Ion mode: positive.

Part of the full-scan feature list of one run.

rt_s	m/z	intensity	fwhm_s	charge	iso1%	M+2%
869	592.591	1.2e1	5	-	-	-
869	578.593	9.1e0	3	-	-	-
869	223.992	2.8e1	3	-	-	-
869	523.489	4.1e0	5	-	-	-
870	145.956	2.6e1	4	-	-	-
870	271.100	1.6e1	6	-	-	-
870	291.616	8.1e0	2	-	-	-
870	541.201	3.4e1	9	-	-	-
870	245.883	3.2e1	6	-	-	-
871	125.977	7.1e0	4	-	-	-
871	240.894	5.1e0	4	-	-	-
871	507.276	1.8e1	5	-	-	-
871	449.264	1.7e1	8	-	-	-
871	597.609	4.1e0	5	-	-	-
872	215.898	7.5e0	5	-	-	-
872	591.552	6.1e0	4	-	-	-
872	549.517	5.1e0	6	-	-	-
872	605.579	3.0e0	3	-	-	-
873	539.201	3.8e1	11	-	-	-
873	142.992	2.0e1	13	-	-	-
873	270.601	1.1e1	7	-	-	-
873	505.255	3.7e1	20	-	-	-
873	158.965	1.1e1	5	-	-	-
873	588.539	6.1e0	4	-	-	-
874	687.128	8.1e0	6	-	-	-
874	610.609	6.1e0	3	-	-	-
874	101.072	2.4e1	12	-	-	-
874	485.281	2.2e1	3	-	-	-
874	286.908	1.8e1	6	-	-	-
874	149.029	5.1e0	5	-	-	-
874	570.600	4.1e0	4	-	-	-
875	256.273	2.6e1	5	-	-	-
875	245.880	2.5e1	7	-	-	-
875	112.520	3.6e1	13	-	-	-
875	594.590	1.1e1	5	-	-	-
875	504.449	8.1e0	4	-	-	-
875	470.491	5.1e0	5	-	-	-
876	101.507	1.3e1	6	-	-	-
876	606.579	1.0e1	7	-	-	-
876	156.997	8.2e0	5	-	-	-
877	145.955	2.6e1	6	-	-	-
877	526.414	6.1e0	5	-	-	-
877	593.634	5.1e0	4	-	-	-
877	485.292	1.6e1	3	-	-	-
877	315.279	5.1e0	5	-	-	-
878	271.095	1.2e1	3	-	-	-
878	640.139	1.1e1	4	-	-	-
878	291.625	4.1e0	6	-	-	-
878	102.506	4.1e0	5	-	-	-
879	564.550	1.1e1	3	-	-	-
879	531.383	7.2e0	4	-	-	-
879	880.172	7.1e0	4	-	-	-
879	141.987	3.2e1	5	-	-	-
879	284.911	2.5e1	6	-	-	-
879	543.202	1.2e1	6	-	-	-
879	496.477	1.0e1	3	-	-	-
879	149.020	6.1e0	4	-	-	-
879	163.993	4.1e0	2	-	-	-
880	223.989	3.2e1	8	-	-	-
880	654.339	2.5e1	5	-	-	-
880	311.265	2.4e1	6	-	-	-
880	115.966	2.3e1	15	-	-	-
880	536.534	1.0e1	7	-	-	-
880	737.370	9.1e0	4	-	-	-
880	618.605	7.1e0	6	-	-	-
880	284.918	2.9e1	4	-	-	-
880	113.964	1.1e1	4	-	-	-
880	592.579	1.1e1	5	-	-	-
881	604.587	8.1e0	5	-	-	-
881	102.095	4.1e0	8	-	-	-
882	507.272	2.0e1	4	-	-	-
882	495.464	8.1e0	5	-	-	-
882	672.615	5.1e0	5	-	-	-
882	541.200	3.2e1	5	-	-	-
882	311.258	2.3e1	5	-	-	-
882	468.441	1.4e1	4	-	-	-
882	480.455	1.3e1	7	-	-	-
883	466.271	3.1e1	3	-	-	-
883	483.269	1.4e1	7	-	-	-
883	548.505	1.0e1	4	-	-	-
883	117.962	1.1e1	4	-	-	-
883	112.088	7.1e0	3	-	-	-
884	449.274	1.7e1	4	-	-	-
884	102.131	1.5e1	8	-	-	-
884	182.194	8.1e0	5	-	-	-
884	147.958	7.2e0	4	-	-	-
884	112.973	6.6e0	6	-	-	-
884	154.967	6.1e0	4	-	-	-
885	620.598	1.6e1	3	-	-	-
885	556.463	6.1e0	5	-	-	-
885	453.793	1.4e1	3	-	-	-
885	652.664	1.1e1	3	-	-	-
885	100.959	1.0e1	3	-	-	-
885	338.349	1.0e1	4	-	-	-
885	109.518	5.1e0	6	-	-	-
886	241.891	2.4e1	13	-	-	-
886	594.609	1.4e1	5	-	-	-
886	778.532	9.1e0	3	1	77	-
886	402.827	5.1e0	4	-	-	-
887	115.970	2.2e1	4	-	-	-
887	103.954	6.1e0	5	-	-	-
887	626.629	5.1e0	4	-	-	-
887	101.069	2.6e1	9	-	-	-
887	532.499	1.1e1	3	-	-	-
887	577.539	7.1e0	4	-	-	-
887	668.645	6.1e0	4	-	-	-
888	608.632	1.3e1	4	-	-	-
888	664.679	8.1e0	4	-	-	-
888	311.258	1.9e1	7	-	-	-
888	639.135	1.6e1	3	-	-	-
888	564.541	1.2e1	4	-	-	-
889	539.195	3.4e1	4	-	-	-
889	541.207	2.7e1	4	-	-	-
889	466.266	2.1e1	6	-	-	-
889	149.029	1.2e1	5	-	-	-
889	485.289	1.1e1	3	-	-	-
889	182.193	1.0e1	4	-	-	-
889	685.127	7.1e0	3	-	-	-
889	145.959	3.2e1	4	-	-	-
889	158.963	1.3e1	5	-	-	-
889	583.587	8.1e0	5	-	-	-
889	454.452	5.1e0	8	-	-	-
890	576.542	1.9e1	5	-	-	-
890	102.512	7.1e0	5	-	-	-
890	286.916	2.2e1	7	-	-	-
890	466.423	7.7e0	5	-	-	-
890	470.472	6.1e0	2	-	-	-
891	505.260	2.8e1	5	-	-	-
891	311.258	1.9e1	7	-	-	-
891	580.594	1.6e1	9	-	-	-
891	302.978	1.0e1	6	-	-	-
891	552.568	9.1e0	4	-	-	-
891	492.453	8.1e0	4	-	-	-
891	526.534	1.6e1	5	-	-	-
891	158.971	1.6e1	5	-	-	-
891	102.126	1.3e1	4	-	-	-
892	494.479	1.4e1	4	-	-	-
892	641.121	7.1e0	5	-	-	-
892	716.221	5.1e0	6	-	-	-
892	508.479	1.6e1	3	-	-	-
892	484.474	1.4e1	3	-	-	-
893	543.203	1.0e1	5	-	-	-
893	511.500	1.0e1	3	-	-	-
893	631.609	6.1e0	5	-	-	-
893	154.971	6.1e0	7	-	-	-
893	513.511	5.1e0	5	-	-	-
893	578.563	2.4e1	6	-	-	-
893	448.250	1.7e1	4	-	-	-
893	244.884	1.4e1	6	-	-	-
893	102.508	7.1e0	3	-	-	-
894	507.274	2.3e1	3	-	-	-
894	592.583	1.9e1	3	-	-	-
894	101.012	1.7e1	8	-	-	-
894	137.967	1.3e1	5	-	-	-
894	125.968	1.2e1	4	-	-	-
894	616.600	1.0e1	4	-	-	-
894	685.105	6.1e0	5	-	-	-
894	140.468	4.1e0	3	-	-	-
894	558.492	8.1e0	4	-	-	-
894	112.616	5.5e0	5	-	-	-
894	102.088	5.1e0	3	-	-	-
895	100.015	3.2e1	6	-	-	-
895	256.918	2.9e1	5	-	-	-
895	506.476	1.7e1	7	-	-	-
895	538.538	1.6e1	9	-	-	-
896	532.497	1.4e1	5	-	-	-
896	632.638	9.9e0	6	-	-	-
896	124.962	7.1e0	5	-	-	-
896	467.281	1.2e1	6	-	-	-
896	650.649	9.1e0	4	-	-	-
896	271.105	8.1e0	2	-	-	-
897	552.543	1.8e1	4	-	-	-
897	648.642	1.4e1	2	-	-	-
897	582.217	1.0e1	4	-	-	-
897	422.390	8.1e0	3	-	-	-
897	165.993	2.3e1	11	-	-	-
897	506.458	1.7e1	4	-	-	-
897	102.511	1.1e1	3	-	-	-
898	536.530	1.9e1	10	-	-	-
898	533.493	1.4e1	4	-	-	-
898	508.485	1.2e1	4	-	-	-
898	507.283	3.6e1	7	-	-	-
898	113.966	2.1e1	13	-	-	-
898	513.526	9.1e0	4	-	-	-
899	562.531	2.2e1	8	-	-	-
899	590.565	1.9e1	4	-	-	-
899	662.666	9.7e0	3	-	-	-
899	649.654	9.1e0	2	-	-	-
899	108.518	6.1e0	3	-	-	-
899	494.488	1.8e1	4	-	-	-
899	449.274	9.1e0	4	-	-	-
900	156.998	1.5e1	7	-	-	-
900	576.550	1.3e1	4	-	-	-
900	113.516	1.1e1	3	-	-	-
900	630.617	1.1e1	3	-	-	-
901	608.609	2.1e1	4	-	-	-
901	509.493	1.2e1	3	-	-	-
901	285.909	9.1e0	3	-	-	-
901	112.211	9.1e0	4	-	-	-
901	619.595	7.1e0	4	-	-	-
901	498.496	1.6e1	6	-	-	-
901	504.468	1.1e1	4	-	-	-
902	534.500	2.1e1	8	-	-	-
902	567.569	1.5e1	6	-	-	-
902	125.968	1.1e1	4	-	-	-
902	496.483	2.0e1	6	-	-	-
902	578.569	1.7e1	6	-	-	-
902	553.540	1.3e1	6	-	-	-
903	522.502	2.8e1	5	-	-	-
903	167.988	1.2e1	6	-	-	-
903	112.965	1.2e1	4	-	-	-
903	620.622	1.9e1	4	-	-	-
903	616.588	1.8e1	6	-	-	-
903	112.107	1.3e1	5	-	-	-
903	282.279	1.2e1	5	-	-	-
903	215.893	1.1e1	9	-	-	-
903	109.518	9.7e0	9	-	-	-
904	142.992	4.1e1	19	-	-	-
904	146.979	2.1e1	5	-	-	-
904	596.605	1.8e1	5	-	-	-
904	101.010	3.9e1	31	-	-	-
904	632.622	2.1e1	4	-	-	-
904	156.990	2.0e1	5	-	-	-
904	100.961	1.6e1	3	-	-	-
904	258.911	1.3e1	4	-	-	-
904	631.599	8.1e0	4	-	-	-
904	217.105	6.1e0	4	-	-	-
905	256.919	3.5e1	3	-	-	-
905	492.454	1.4e1	3	-	-	-
905	413.298	1.4e1	5	-	-	-
905	647.635	1.0e1	6	-	-	-
905	507.268	3.4e1	4	-	-	-
905	117.960	2.1e1	3	-	-	-
905	577.549	1.2e1	4	-	-	-
905	125.971	8.1e0	5	-	-	-
905	201.975	7.5e0	4	-	-	-
906	566.563	2.5e1	5	-	-	-
906	546.492	2.2e1	7	-	-	-
906	498.502	1.8e1	4	-	-	-
906	224.997	1.7e1	6	-	-	-
906	674.655	1.3e1	4	-	-	-
906	111.746	9.2e0	4	-	-	-
906	525.513	9.1e0	6	-	-	-
906	454.433	8.1e0	4	-	-	-
906	454.757	6.1e0	5	-	-	-
906	110.018	3.8e1	16	-	-	-
906	660.645	1.4e1	8	-	-	-
906	172.987	8.1e0	6	-	-	-
907	540.555	2.1e1	5	-	-	-
907	618.612	2.1e1	4	-	-	-
907	594.597	2.0e1	5	-	-	-
907	637.636	1.1e1	3	-	-	-
907	286.913	2.6e1	8	-	-	-
907	112.970	1.3e1	4	-	-	-
907	109.521	1.3e1	9	-	-	-
908	165.993	3.6e1	11	-	-	-
908	550.535	2.4e1	6	-	-	-
908	494.472	2.2e1	4	-	-	-
908	102.509	1.7e1	7	-	-	-
908	518.468	1.2e1	7	-	-	-
908	583.584	7.1e0	4	-	-	-
908	241.894	2.4e1	5	-	-	-
908	581.585	1.6e1	6	-	-	-
908	650.655	1.5e1	3	-	-	-
909	524.511	2.2e1	5	-	-	-
909	539.529	1.1e1	3	-	-	-
909	105.955	6.0e0	4	-	-	-
909	142.989	3.5e1	4	-	-	-
909	114.016	3.0e1	27	-	-	-
909	536.524	3.0e1	6	-	-	-
909	102.011	9.7e0	6	-	-	-
910	117.962	3.0e1	6	-	-	-
910	606.597	2.5e1	6	-	-	-
910	622.634	2.5e1	7	-	-	-
910	112.284	8.1e0	6	-	-	-
910	554.571	2.0e1	5	-	-	-
910	497.478	1.2e1	7	-	-	-
911	453.786	3.1e1	3	-	-	-
911	140.964	2.0e1	4	-	-	-
911	313.907	1.9e1	6	-	-	-
911	589.542	1.0e1	6	-	-	-
911	654.687	7.1e0	5	-	-	-
911	506.479	1.8e1	5	-	-	-
911	927.259	1.8e1	8	-	-	-
911	157.085	9.1e0	4	-	-	-
912	138.982	3.5e1	14	-	-	-
912	338.347	2.9e1	7	-	-	-
912	637.305	1.1e1	5	-	-	-
912	102.088	8.8e0	4	-	-	-
912	570.582	8.1e0	4	-	-	-
913	598.502	1.8e1	5	-	-	-
913	646.626	1.8e1	2	-	-	-
913	508.486	1.8e1	3	-	-	-
913	247.884	1.6e1	5	-	-	-
913	546.498	1.6e1	4	-	-	-
913	149.026	1.2e1	6	-	-	-
913	101.963	1.2e1	9	-	-	-
913	567.565	1.4e1	3	-	-	-
913	102.507	1.4e1	6	-	-	-
914	507.276	4.2e1	7	-	-	-
914	548.517	2.4e1	6	-	-	-
914	137.971	2.1e1	8	-	-	-
914	124.963	1.3e1	10	-	-	-
914	586.521	1.2e1	4	-	-	-
914	182.193	1.1e1	6	-	-	-
914	680.665	1.1e1	2	-	-	-
914	111.457	6.1e0	4	-	-	-
915	576.545	3.5e1	3	-	-	-
915	568.586	2.5e1	4	-	-	-
915	589.249	2.0e1	6	-	-	-
915	113.514	1.7e1	7	-	-	-
915	125.973	1.4e1	8	-	-	-
915	593.573	1.2e1	5	-	-	-
915	495.474	8.1e0	4	-	-	-
915	286.907	3.0e1	8	-	-	-
915	550.528	2.8e1	4	-	-	-
915	662.644	1.8e1	5	-	-	-
915	103.961	1.7e1	8	-	-	-
915	621.625	1.2e1	5	-	-	-
915	113.114	7.0e0	4	-	-	-
916	608.629	2.4e1	4	-	-	-
916	113.969	2.1e1	3	-	-	-
916	113.520	1.5e1	5	-	-	-
916	454.445	9.1e0	4	-	-	-
916	486.505	7.1e0	5	-	-	-
916	165.992	3.5e1	4	-	-	-
916	453.779	3.4e1	6	-	-	-
916	610.623	2.4e1	3	-	-	-
916	560.141	1.8e1	5	-	-	-
917	241.890	2.3e1	13	-	-	-
917	664.659	2.2e1	10	-	-	-
917	620.609	2.2e1	5	-	-	-
917	183.966	2.1e1	4	-	-	-
917	589.579	9.6e0	5	-	-	-
917	562.539	2.8e1	7	-	-	-
917	548.504	2.4e1	5	-	-	-
917	117.961	2.0e1	7	-	-	-
917	561.140	1.8e1	5	-	-	-
917	518.459	1.4e1	4	-	-	-
917	551.497	9.4e0	6	-	-	-
918	510.501	3.1e1	8	-	-	-
918	138.977	2.7e1	7	-	-	-
918	494.800	2.7e1	6	-	-	-
918	147.945	1.2e1	4	-	-	-
918	102.511	9.4e0	5	-	-	-
918	111.769	9.3e0	3	-	-	-
918	559.137	4.1e1	5	-	-	-
918	630.592	2.6e1	5	-	-	-
918	678.696	1.6e1	4	-	-	-
918	569.582	1.6e1	4	-	-	-
918	674.654	1.5e1	5	-	-	-
918	112.082	1.1e1	6	-	-	-
918	131.532	9.1e0	3	-	-	-
919	371.107	3.8e1	5	-	-	-
919	794.567	3.7e1	4	-	-	-
919	373.106	8.4e0	4	-	-	-
919	646.622	1.7e1	4	-	-	-
920	590.562	3.0e1	4	-	-	-
920	113.513	1.3e1	3	-	-	-
920	579.557	1.3e1	3	-	-	-
920	507.473	1.0e1	4	-	-	-
920	552.549	3.8e1	5	-	-	-
920	540.542	3.1e1	6	-	-	-
920	715.204	1.8e1	5	-	-	-
920	523.500	1.4e1	4	-	-	-
920	511.503	1.2e1	6	-	-	-
920	246.878	1.1e1	4	-	-	-
921	608.618	3.1e1	10	-	-	-
921	102.089	1.5e1	6	-	-	-
921	215.130	7.1e0	3	-	-	-
921	142.993	3.2e1	9	-	-	-
921	618.596	2.4e1	6	-	-	-
921	582.599	2.1e1	4	-	-	-
921	102.129	1.7e1	16	-	-	-
922	512.509	2.6e1	5	-	-	-
922	137.967	1.9e1	5	-	-	-
922	580.579	2.8e1	4	-	-	-
922	506.470	1.7e1	5	-	-	-
922	537.526	1.6e1	5	-	-	-
922	541.560	1.1e1	5	-	-	-
923	507.266	3.0e1	3	-	-	-
923	615.486	2.2e1	4	-	-	-
923	286.916	2.1e1	3	-	-	-
923	629.603	9.0e0	3	-	-	-
923	550.536	3.8e1	10	-	-	-
923	794.581	3.1e1	6	-	-	-
923	636.637	2.6e1	4	-	-	-
923	146.980	2.6e1	4	-	-	-
923	525.528	1.6e1	7	-	-	-
923	185.992	1.6e1	4	-	-	-
923	541.539	1.4e1	7	-	-	-
923	109.521	1.0e1	10	-	-	-
924	524.516	3.1e1	10	-	-	-
924	520.477	2.4e1	6	-	-	-
924	542.558	1.5e1	6	-	-	-
924	484.480	1.1e1	4	-	-	-
924	147.950	1.1e1	7	-	-	-
924	696.617	8.1e0	4	-	-	-
924	562.535	3.5e1	14	-	-	-
924	100.958	1.9e1	18	-	-	-
